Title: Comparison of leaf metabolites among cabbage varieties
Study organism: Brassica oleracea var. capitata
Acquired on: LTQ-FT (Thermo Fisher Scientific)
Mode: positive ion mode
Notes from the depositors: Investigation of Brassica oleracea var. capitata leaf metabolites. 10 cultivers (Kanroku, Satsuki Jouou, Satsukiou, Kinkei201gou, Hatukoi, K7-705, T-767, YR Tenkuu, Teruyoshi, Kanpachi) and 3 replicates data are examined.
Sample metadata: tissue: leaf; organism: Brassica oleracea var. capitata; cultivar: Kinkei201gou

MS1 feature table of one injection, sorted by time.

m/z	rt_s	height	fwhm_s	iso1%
640.287	2518	1.1e4	41	-
345.282	2518	1.1e4	35	-
857.518	2518	9.3e3	21	-
540.602	2518	8.9e3	33	-
711.514	2518	8.7e3	18	-
707.432	2520	1.9e4	297	-
707.450	2520	1.0e4	16	-
1125.612	2520	6.8e3	14	-
780.544	2524	2.0e4	76	-
686.454	2524	1.0e4	109	-
782.529	2524	8.8e3	23	-
339.345	2526	3.1e4	10	-
420.319	2526	2.8e4	91	-
376.287	2526	8.3e3	16	-
686.499	2526	8.0e3	14	-
382.037	2526	8.0e3	16	-
709.447	2528	2.6e4	220	-
480.156	2528	1.7e4	56	-
1102.619	2528	1.3e4	90	-
708.438	2528	1.2e4	28	-
612.208	2528	1.2e4	25	-
811.903	2528	1.1e4	20	-
686.471	2528	9.9e3	16	-
728.484	2528	7.0e3	14	-
1119.793	2530	1.0e4	22	-
1118.794	2530	7.3e3	25	-
266.232	2532	3.4e4	22	-
1124.606	2532	1.8e4	59	-
376.021	2532	1.5e4	20	-
339.345	2534	3.0e4	22	-
683.465	2534	1.3e4	76	-
469.338	2534	8.6e3	34	-
685.426	2534	6.7e3	26	-
253.086	2536	1.8e4	20	-
694.452	2536	1.5e4	72	-
779.527	2536	1.2e4	28	-
778.575	2536	8.0e3	22	-
235.035	2537	3.4e4	10	-
605.381	2537	2.8e4	66	-
308.000	2537	2.8e4	94	-
